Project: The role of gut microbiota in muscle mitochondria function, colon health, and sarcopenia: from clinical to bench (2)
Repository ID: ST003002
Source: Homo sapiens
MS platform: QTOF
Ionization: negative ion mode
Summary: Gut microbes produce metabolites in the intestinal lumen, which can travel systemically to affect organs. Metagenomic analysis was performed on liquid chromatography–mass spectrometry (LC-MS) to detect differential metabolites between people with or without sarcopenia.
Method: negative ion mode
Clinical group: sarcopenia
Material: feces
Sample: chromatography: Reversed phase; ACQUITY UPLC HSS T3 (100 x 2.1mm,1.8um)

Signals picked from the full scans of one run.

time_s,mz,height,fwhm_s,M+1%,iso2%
198,254.949,3.7e2,23,-,-
198,97.960,3.3e2,11,-,-
199,217.108,8.5e2,3,-,-
199,243.898,6.8e2,8,-,-
199,385.059,3.9e2,3,-,-
200,393.893,4.5e2,29,-,-
200,186.883,3.3e2,11,-,-
200,232.975,3.0e2,6,-,-
200,159.066,9.5e2,3,-,-
200,252.051,7.7e2,4,-,-
200,371.901,5.4e2,3,-,-
200,391.951,5.4e2,2,-,-
200,137.025,5.1e2,3,-,-
200,245.896,4.7e2,43,-,-
200,181.050,4.3e2,2,-,-
200,393.949,3.4e2,2,-,-
200,349.940,3.3e2,2,-,-
201,163.076,4.8e2,3,-,-
201,198.907,7.0e2,17,-,-
201,173.082,3.2e2,16,-,-
202,222.077,5.9e2,3,-,-
202,185.875,4.0e2,11,-,-
203,257.129,8.7e2,2,-,-
203,345.108,8.0e2,2,-,-
203,277.155,3.8e2,3,-,-
203,133.067,4.6e2,2,-,-
203,217.863,3.4e2,9,-,-
204,221.046,9.5e2,3,-,-
204,199.098,5.3e2,54,-,-
204,203.129,4.8e2,4,-,-
204,181.938,3.5e2,9,-,-
205,203.886,6.3e2,26,-,-
206,983.990,3.2e2,16,-,-
206,85.066,4.1e2,3,-,-
206,259.118,3.4e2,2,-,-
206,514.891,3.0e2,9,-,-
208,220.849,3.2e2,5,-,-
209,121.029,4.3e2,16,-,-
209,185.082,3.4e2,11,-,-
209,301.107,6.6e2,3,-,-
209,247.118,3.4e2,2,-,-
210,285.171,8.0e2,3,-,-
210,288.088,5.0e2,2,-,-
210,127.077,4.2e2,9,-,-
211,361.092,9.3e2,3,-,-
211,359.077,4.4e2,2,-,-
211,222.831,8.0e2,39,-,-
211,357.061,5.0e2,6,-,-
211,272.054,4.1e2,3,-,-
211,326.970,3.3e2,2,-,-
211,263.975,3.0e2,2,-,-
212,172.040,8.4e2,2,-,-
212,403.090,6.0e2,2,-,-
212,314.915,5.5e2,2,-,-
212,265.106,5.5e2,2,-,-
212,1068.012,5.0e2,2,-,-
212,225.113,4.7e2,4,-,-
212,311.056,4.5e2,8,-,-
212,405.962,4.2e2,2,-,-
212,288.999,3.7e2,14,-,-
212,250.007,3.0e2,2,-,-
212,258.818,2.4e2,4,-,-
212,118.066,7.4e2,2,-,-
212,248.009,7.3e2,3,-,-
212,201.113,7.0e2,47,-,-
212,288.020,6.9e2,3,-,-
212,327.050,6.5e2,5,-,-
212,290.994,5.9e2,3,-,-
212,1067.678,5.4e2,2,-,-
212,171.066,4.2e2,6,-,-
212,354.886,4.2e2,2,-,-
212,363.941,2.9e2,8,-,-
213,137.061,5.1e2,2,-,-
213,411.075,3.7e2,3,-,-
213,129.055,3.1e2,2,-,-
213,369.887,2.5e2,2,-,-
213,220.846,3.8e2,6,-,-
214,393.893,3.8e2,9,-,-
214,323.902,6.5e2,7,-,-
214,287.925,5.2e2,19,-,-
214,89.007,3.2e2,14,-,-
214,331.118,3.1e2,2,-,-
215,319.907,8.8e2,3,-,-
215,283.931,7.8e2,2,-,-
215,141.056,7.7e2,3,-,-
215,279.014,7.6e2,2,-,-
215,244.043,7.0e2,2,-,-
215,217.024,6.0e2,2,-,-
216,659.217,8.9e2,2,-,-
217,241.145,8.0e2,3,-,-
217,269.952,6.9e2,21,-,-
217,119.037,4.4e2,27,-,-
218,113.989,3.4e2,4,-,-
218,273.006,9.1e2,5,-,-
218,291.989,4.0e2,25,-,-
218,269.913,3.6e2,18,-,-
219,333.098,5.9e2,3,-,-
219,217.108,5.7e2,4,-,-
219,489.211,3.9e2,2,-,-
219,243.042,4.9e2,2,-,-
219,323.161,4.9e2,2,-,-
220,161.061,4.6e2,4,-,-
220,271.948,4.7e2,20,-,-
220,325.897,3.4e2,2,-,-
221,259.145,5.2e2,2,-,-
221,384.141,4.2e2,2,-,-
221,136.077,3.7e2,2,-,-
221,357.122,6.5e2,3,-,-
221,330.134,5.2e2,3,-,-
221,268.952,2.7e2,4,-,-
222,181.087,9.0e2,3,-,-
223,199.761,3.1e2,7,-,-
223,220.848,3.0e2,3,-,-
223,355.048,5.4e2,4,-,-
223,261.134,3.2e2,5,-,-
224,145.862,3.3e2,18,-,-
224,223.846,8.3e2,41,-,-
224,194.956,3.4e2,17,-,-
224,180.830,2.7e2,4,-,-
225,383.043,4.5e2,2,-,-
226,206.082,8.2e2,3,-,-
226,99.082,6.8e2,21,-,-
226,184.883,4.2e2,11,-,-
226,185.875,4.0e2,11,-,-
226,183.103,3.9e2,2,-,-
226,111.082,5.7e2,2,-,-
226,217.852,3.5e2,5,-,-
227,311.149,5.6e2,2,-,-
227,119.037,3.4e2,9,-,-
227,983.989,3.3e2,23,-,-
227,189.858,2.8e2,9,-,-
228,1036.991,2.4e2,3,-,-
229,288.999,3.9e2,4,-,-
229,195.933,8.7e2,20,-,-
229,268.953,3.4e2,6,-,-
230,243.898,5.9e2,28,-,-
230,201.024,4.2e2,20,-,-
230,419.847,4.7e2,7,-,-
231,258.988,6.2e2,33,-,-
231,357.118,5.8e2,2,-,-
231,417.850,4.4e2,7,-,-
231,229.014,8.0e2,9,-,-
231,225.113,5.4e2,6,-,-
231,245.895,3.7e2,12,-,-
232,361.128,5.1e2,2,-,-
232,361.222,4.4e2,4,-,-
232,125.097,3.8e2,3,-,-
232,195.067,7.4e2,3,-,-
232,143.991,2.6e2,4,-,-
233,203.129,4.7e2,5,-,-
233,248.092,6.8e2,4,-,-
234,233.092,7.5e2,2,-,-
234,219.124,3.8e2,14,-,-
234,99.926,3.2e2,11,-,-
235,209.949,9.8e2,31,-,-
235,275.019,2.6e2,4,-,-
235,166.833,2.5e2,4,-,-
235,315.086,6.8e2,4,-,-
235,357.061,3.0e2,3,-,-
236,385.908,6.2e2,4,-,-
236,465.150,7.8e2,3,-,-
236,438.132,5.9e2,4,-,-
236,339.087,4.8e2,3,-,-
236,307.930,4.5e2,3,-,-
236,225.012,4.4e2,2,-,-
236,323.044,3.9e2,3,-,-
237,353.100,9.9e2,2,-,-
237,265.998,8.4e2,3,-,-
237,135.046,7.1e2,5,-,-
237,283.155,5.7e2,3,-,-
237,301.976,5.6e2,3,-,-
237,328.993,5.6e2,2,-,-
237,385.092,5.1e2,3,-,-
237,238.980,4.9e2,3,-,-
237,290.928,4.9e2,2,-,-
237,352.915,4.6e2,3,-,-
237,309.134,4.1e2,4,-,-
237,349.941,7.7e2,4,-,-
237,263.024,5.4e2,3,-,-
237,158.847,5.3e2,204,-,-
237,323.901,5.1e2,3,-,-
237,387.905,4.7e2,3,-,-
237,331.974,3.0e2,2,-,-
238,351.938,5.6e2,3,-,-
238,125.097,5.5e2,3,-,-
238,187.098,4.4e2,21,-,-
238,370.881,3.5e2,2,-,-
238,254.949,4.6e2,28,-,-
238,168.888,3.4e2,7,-,-
238,243.124,3.0e2,3,-,-
239,203.129,3.9e2,3,-,-
239,184.881,3.3e2,4,-,-
239,514.892,3.1e2,8,-,-
239,173.013,2.5e2,3,-,-
240,500.217,9.5e2,2,-,-
240,323.161,7.4e2,3,-,-
240,314.061,5.7e2,3,-,-
240,243.897,5.4e2,6,-,-
240,298.946,5.7e2,2,-,-
240,215.129,5.7e2,31,-,-
240,111.076,4.9e2,3,-,-
240,145.862,3.5e2,4,-,-
240,99.926,3.0e2,4,-,-
241,214.030,9.2e2,3,-,-
241,276.021,7.4e2,3,-,-
241,248.092,6.2e2,2,-,-
241,317.034,5.3e2,3,-,-
241,300.943,4.5e2,2,-,-
241,347.149,4.4e2,2,-,-
241,305.151,4.2e2,2,-,-
241,376.923,3.8e2,2,-,-
241,203.887,3.8e2,5,-,-
241,291.988,3.7e2,4,-,-
241,320.009,3.5e2,2,-,-
241,237.113,6.0e2,4,-,-
242,300.124,7.4e2,2,-,-
242,245.896,4.2e2,4,-,-
242,181.839,3.6e2,7,-,-
242,392.098,7.3e2,3,-,-
242,93.035,3.2e2,2,-,-
242,363.118,3.1e2,2,-,-
243,361.127,4.8e2,2,-,-
243,135.046,7.7e2,3,-,-
244,389.123,7.4e2,2,-,-
244,317.139,3.1e2,2,-,-
244,218.046,8.4e2,4,-,-
244,439.113,6.0e2,3,-,-
244,412.104,4.9e2,2,-,-
244,347.103,4.8e2,3,-,-
244,256.037,4.6e2,3,-,-
244,443.106,4.5e2,3,-,-
244,346.972,4.2e2,2,-,-
244,435.082,3.5e2,2,-,-
244,414.118,3.3e2,2,-,-
245,127.871,9.8e2,6,-,-
245,407.123,9.1e2,3,-,-
245,437.098,8.8e2,3,-,-
245,142.066,8.3e2,3,-,-
245,405.109,7.8e2,3,-,-
245,409.139,7.7e2,2,-,-
245,131.038,6.1e2,3,-,-
245,375.097,6.0e2,3,-,-
245,328.041,5.4e2,2,-,-
245,146.026,4.5e2,3,-,-
245,382.898,4.0e2,3,-,-
245,365.113,3.5e2,3,-,-
245,468.102,3.4e2,2,-,-
245,393.108,3.3e2,2,-,-
245,186.056,8.6e2,3,-,-
245,289.043,7.8e2,4,-,-
245,172.040,7.3e2,3,-,-
245,324.015,6.0e2,4,-,-
245,160.040,5.6e2,4,-,-
245,380.902,5.5e2,4,-,-
245,239.129,5.4e2,3,-,-
245,262.025,5.2e2,4,-,-
245,362.055,3.7e2,2,-,-
245,453.094,3.0e2,2,-,-
246,191.046,9.4e2,5,-,-
246,203.045,4.0e2,3,-,-
246,1036.991,2.6e2,3,-,-
246,245.139,3.9e2,2,-,-
247,181.050,7.9e2,4,-,-
247,315.086,5.0e2,3,-,-
248,273.004,3.9e2,17,-,-
248,165.913,3.8e2,15,-,-
249,259.144,7.6e2,4,-,-
249,303.135,6.1e2,3,-,-
249,482.112,3.9e2,11,-,-
249,256.822,3.8e2,9,-,-
249,983.990,3.1e2,15,-,-
249,645.157,6.1e2,3,-,-
249,319.129,3.7e2,2,-,-
250,465.150,6.7e2,4,-,-
250,672.175,5.2e2,2,-,-
250,213.113,4.7e2,71,-,-
250,289.165,4.4e2,3,-,-
250,271.155,3.2e2,8,-,-
250,291.126,9.9e2,4,-,-
250,367.211,5.7e2,3,-,-
250,438.132,5.3e2,4,-,-
250,239.130,3.8e2,3,-,-
251,258.988,4.0e2,21,-,-
251,217.857,3.0e2,5,-,-
252,173.013,3.4e2,8,-,-
252,245.139,7.3e2,6,-,-
252,231.123,5.5e2,3,-,-
253,201.889,5.9e2,65,-,-
253,463.305,5.0e2,2,-,-
253,122.894,4.9e2,43,-,-
253,203.886,3.9e2,28,-,-
253,119.947,5.3e2,138,-,-
253,181.839,3.5e2,9,-,-
253,181.937,3.4e2,7,-,-
254,184.884,3.1e2,9,-,-
255,245.896,4.2e2,12,-,-
255,241.107,4.1e2,7,-,-
256,259.024,3.2e2,17,-,-
256,209.082,6.8e2,2,-,-
257,271.192,6.3e2,2,-,-
257,313.949,4.7e2,2,-,-
257,1036.993,3.3e2,8,-,-
257,259.049,6.1e2,3,-,-
257,184.878,3.9e2,6,-,-
257,183.064,3.6e2,2,-,-
257,181.051,3.5e2,2,-,-
258,357.061,7.3e2,4,-,-
258,149.009,4.2e2,2,-,-
258,258.819,3.5e2,6,-,-
258,201.113,2.8e2,4,-,-
258,166.041,2.9e2,3,-,-
258,198.808,2.6e2,5,-,-
259,175.043,4.7e2,2,-,-
259,119.037,3.5e2,5,-,-
259,160.106,2.9e2,4,-,-
260,293.102,5.7e2,3,-,-
260,254.949,4.0e2,18,-,-
260,325.913,2.8e2,3,-,-
260,181.937,2.3e2,3,-,-
261,120.076,7.5e2,3,-,-
261,265.074,6.1e2,4,-,-
261,327.910,3.3e2,2,-,-
261,184.882,3.1e2,3,-,-
262,265.108,6.8e2,3,-,-
262,303.134,4.5e2,4,-,-
263,335.161,7.0e2,3,-,-
263,97.960,2.6e2,2,-,-
263,259.145,5.3e2,2,-,-
264,317.141,4.0e2,2,-,-
264,90.035,3.6e2,2,-,-
264,261.813,3.3e2,5,-,-
264,232.984,6.3e2,4,-,-
264,343.212,6.0e2,6,-,-
264,319.977,4.6e2,3,-,-
264,341.985,3.8e2,2,-,-
264,443.825,3.2e2,2,-,-
264,300.972,2.9e2,2,-,-
265,439.830,8.0e2,3,-,-
265,209.080,7.7e2,2,-,-
265,441.827,7.5e2,3,-,-
265,349.935,6.2e2,2,-,-
265,277.969,5.9e2,5,-,-
265,347.938,5.8e2,2,-,-
265,311.962,5.6e2,2,-,-
265,292.961,5.5e2,3,-,-
265,393.893,4.3e2,54,-,-
265,194.987,3.2e2,3,-,-
266,113.989,3.3e2,16,-,-
266,187.861,2.9e2,3,-,-
266,337.176,7.3e2,3,-,-
266,503.191,5.9e2,2,-,-
266,305.150,3.8e2,2,-,-
266,983.990,3.7e2,21,-,-
266,271.061,3.4e2,3,-,-
267,261.161,7.2e2,2,-,-
269,146.058,6.5e2,2,-,-
269,393.063,3.7e2,7,-,-
269,211.946,2.7e2,2,-,-
269,220.115,9.6e2,3,-,-
269,229.108,5.5e2,3,-,-
269,269.045,5.3e2,7,-,-
270,280.124,5.7e2,3,-,-
270,187.861,3.4e2,23,-,-
270,181.938,2.9e2,7,-,-
270,245.895,3.7e2,5,-,-
270,77.040,3.7e2,2,-,-
270,281.867,2.8e2,3,-,-
271,197.117,4.3e2,3,-,-
271,222.834,4.1e2,5,-,-
271,273.170,3.8e2,6,-,-
271,185.875,3.3e2,3,-,-
271,288.014,4.2e2,7,-,-
271,184.882,3.6e2,4,-,-
272,213.019,6.2e2,6,-,-
272,285.964,4.2e2,20,-,-
272,181.838,3.1e2,7,-,-
272,168.914,2.9e2,3,-,-
272,268.954,2.6e2,2,-,-
273,387.107,1.0e3,3,32,-
273,194.956,3.7e2,27,-,-
273,241.106,3.5e2,7,-,-
273,173.013,3.2e2,7,-,-
273,489.139,3.1e2,2,-,-
273,343.118,3.8e2,2,-,-
273,113.989,3.6e2,2,-,-
274,345.134,5.2e2,3,-,-
274,160.106,5.1e2,23,-,-
275,283.967,6.7e2,18,-,-
275,315.134,2.9e2,2,-,-
276,217.049,6.6e2,3,-,-
276,507.207,5.9e2,3,-,-
276,254.948,3.6e2,15,-,-
276,145.862,2.5e2,9,-,-
276,295.886,9.6e2,3,-,-
276,297.883,8.5e2,3,-,-
276,380.146,7.1e2,3,-,-
276,307.167,6.9e2,2,-,-
276,293.034,5.6e2,2,-,-
276,135.045,5.3e2,2,-,-
276,220.022,4.2e2,2,-,-
